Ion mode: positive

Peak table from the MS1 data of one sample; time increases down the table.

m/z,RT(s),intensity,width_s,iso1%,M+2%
165.046,4,7.4e3,2,-,-
273.951,7,1.4e4,5,-,-
279.092,7,7.1e3,4,-,-
215.089,9,7.6e3,9,-,-
279.089,11,7.0e3,4,22,-
231.907,11,6.0e3,3,-,-
272.933,12,6.1e3,4,-,-
272.929,12,5.5e3,5,-,-
290.944,13,9.2e3,6,-,-
273.955,13,1.4e4,4,-,-
231.904,14,6.1e3,5,-,-
279.089,16,6.8e3,4,-,-
232.927,16,6.8e3,15,-,-
220.020,16,6.6e3,12,-,-
272.929,16,5.9e3,3,-,-
295.115,16,5.8e3,2,-,-
203.220,17,3.4e4,2,13,-
273.951,17,1.5e4,8,-,-
265.143,17,6.3e3,1,-,-
129.135,17,3.0e4,2,7,-
146.162,17,3.4e4,2,9,-
255.938,18,9.9e3,2,-,-
369.679,18,5.9e3,2,-,-
187.054,18,2.0e4,2,19,16
206.616,18,1.3e4,2,-,-
202.628,18,7.7e3,2,-,-
245.231,18,7.5e3,2,-,-
126.995,18,7.3e3,2,-,-
165.110,18,6.7e3,1,-,-
168.023,18,6.0e3,2,-,-
125.036,18,5.9e3,2,-,-
199.610,18,3.5e4,2,-,-
223.987,18,2.8e4,1,-,-
151.033,18,2.3e4,2,16,-
82.012,18,2.1e4,2,-,-
171.099,18,1.8e4,2,16,-
169.043,18,1.5e4,1,-,-
198.938,18,1.3e4,2,-,-
239.966,18,1.3e4,3,-,-
242.999,18,1.3e4,2,-,-
146.028,18,1.1e4,2,-,-
124.085,18,9.2e3,2,-,-
178.116,18,8.6e3,2,-,-
323.089,18,7.1e3,2,-,-
209.623,18,5.8e3,1,-,-
168.564,18,5.7e3,2,-,-
341.190,18,5.6e3,2,-,-
109.073,19,2.7e4,2,-,-
126.100,19,2.2e4,2,6,-
204.132,19,1.7e4,2,-,-
234.141,19,1.4e4,2,-,-
261.153,19,1.0e4,1,-,-
398.216,19,9.2e3,2,-,-
258.140,19,6.5e3,2,-,-
216.631,19,6.4e3,2,-,-
84.078,19,3.6e4,1,-,-
503.236,19,5.9e3,2,-,-
420.968,19,2.9e4,1,-,-
304.893,19,2.5e4,1,-,-
443.127,19,2.3e4,1,-,-
169.092,19,1.4e4,1,-,-
188.172,19,1.3e4,2,-,-
556.942,19,1.1e4,1,-,-
288.916,19,9.6e3,1,-,-
488.953,19,6.9e3,1,-,-
320.868,20,3.6e4,1,-,-
594.912,20,3.4e4,1,-,-
336.842,20,3.0e4,2,-,-
562.962,20,2.4e4,1,-,-
291.011,20,2.4e4,2,-,-
459.100,20,2.3e4,1,-,-
526.922,20,2.0e4,1,-,-
360.997,20,1.3e4,1,-,-
376.970,20,1.2e4,1,-,-
200.038,20,1.2e4,2,-,-
189.156,20,1.1e4,1,-,-
646.924,20,1.0e4,1,-,-
327.050,20,1.0e4,1,-,-
209.046,20,9.4e3,1,-,-
679.037,20,8.2e3,1,-,-
391.111,20,7.0e3,2,-,-
546.988,20,6.9e3,1,-,-
572.918,20,6.7e3,1,-,-
512.949,20,6.0e3,2,-,-
540.808,20,6.0e3,1,-,-
440.866,20,5.8e3,1,-,-
242.923,20,3.8e4,1,-,-
462.861,20,3.7e4,1,-,-
562.799,20,3.4e4,1,-,-
342.859,20,3.1e4,1,-,-
387.005,20,2.7e4,1,-,-
219.080,20,2.7e4,2,-,-
496.809,20,2.7e4,1,-,-
546.821,20,2.7e4,1,-,-
358.832,20,2.6e4,1,-,-
578.774,20,2.3e4,1,-,-
646.759,20,2.3e4,1,-,-
124.920,20,2.1e4,1,-,-
512.781,20,1.8e4,1,-,-
292.842,20,1.8e4,1,-,-
428.821,20,1.7e4,1,-,-
526.756,20,1.7e4,1,-,-
614.810,20,1.4e4,1,-,-
662.732,20,1.2e4,1,-,-
306.983,20,1.2e4,1,-,-
390.947,20,1.1e4,1,-,-
594.748,20,8.8e3,1,-,-
622.915,20,8.6e3,1,-,-
538.955,20,8.5e3,1,-,-
106.947,20,8.4e3,1,-,-
446.891,20,7.9e3,1,-,-
598.839,20,6.8e3,1,-,-
171.146,20,6.8e3,1,-,-
472.820,20,6.0e3,2,-,-
213.072,20,2.6e4,2,-,-
402.977,20,2.2e4,1,-,-
197.098,20,1.0e4,2,-,-
179.088,20,6.8e3,2,-,-
284.133,20,6.5e3,2,-,-
212.849,21,2.2e4,1,-,-
196.874,21,1.8e4,2,-,-
203.928,21,1.7e4,1,-,-
291.971,21,1.4e4,1,-,-
364.903,21,3.7e4,1,-,-
432.223,21,2.4e4,1,-,-
185.957,21,2.3e4,2,-,-
162.952,21,1.3e4,2,-,-
157.106,21,9.0e3,2,-,-
180.901,21,7.8e3,2,-,-
514.333,21,3.7e4,1,-,-
358.183,21,3.5e4,1,-,-
348.931,21,3.4e4,2,-,-
332.956,21,2.6e4,1,-,-
495.930,21,2.1e4,2,-,-
169.983,21,2.0e4,2,-,-
369.025,21,1.9e4,1,-,-
304.160,21,1.7e4,2,-,-
254.017,21,1.6e4,2,-,-
479.956,21,1.5e4,1,-,-
290.142,21,1.3e4,1,-,-
238.042,21,9.5e3,2,-,-
353.049,21,9.3e3,1,-,-
346.207,21,8.7e3,2,-,-
374.092,21,8.6e3,1,-,-
350.925,21,8.1e3,1,-,-
317.190,21,8.0e3,2,-,-
642.928,21,7.9e3,1,-,-
332.198,21,6.9e3,2,-,-
363.194,21,6.4e3,1,-,-
499.223,21,6.0e3,1,-,-
244.162,21,6.0e3,1,-,-
304.996,21,5.9e3,3,-,-
404.218,21,5.7e3,2,-,-
367.136,22,1.9e4,1,-,-
124.996,22,1.6e4,1,-,-
430.006,22,1.4e4,1,-,-
417.245,22,1.4e4,1,-,-
375.199,22,1.2e4,2,-,-
414.001,22,1.2e4,2,-,-
544.346,22,1.1e4,1,-,-
435.987,22,1.1e4,1,-,-
320.973,22,1.0e4,2,-,-
431.232,22,9.5e3,1,-,-
467.967,22,9.1e3,1,-,-
445.992,22,8.8e3,2,-,-
391.193,22,8.6e3,1,-,-
451.987,22,7.7e3,1,-,-
336.948,22,7.1e3,2,-,-
420.015,22,5.4e3,1,-,-
283.017,22,3.9e4,2,-,-
298.991,22,3.1e4,2,-,-
159.074,22,3.0e4,1,-,-
126.019,22,2.8e4,2,-,-
84.042,22,2.7e4,1,-,-
347.204,22,8.0e3,2,-,-
549.050,22,7.7e3,2,-,-
219.044,22,3.3e4,3,-,-
334.033,22,9.8e3,3,-,-
129.063,22,3.7e4,2,-,-
114.063,22,1.9e4,2,-,-
292.103,22,1.0e4,2,-,-
467.046,23,1.6e4,2,-,-
264.115,23,1.4e4,1,-,-
332.092,23,1.3e4,2,-,-
487.028,23,1.1e4,2,-,-
138.052,23,7.6e3,2,-,-
568.184,23,7.0e3,2,-,-
584.158,23,6.7e3,3,41,-
479.049,23,6.3e3,3,-,-
262.100,23,5.8e3,1,-,-
503.005,23,5.7e3,1,-,-
300.053,23,5.5e3,3,-,-
298.051,23,3.0e4,2,-,-
369.247,23,1.6e4,2,-,-
102.089,23,1.2e4,1,-,-
504.276,23,7.7e3,2,-,-
474.270,23,7.4e3,3,-,-
351.066,23,6.9e3,2,-,-
335.092,23,5.3e3,3,-,-
345.215,23,3.1e4,2,22,-
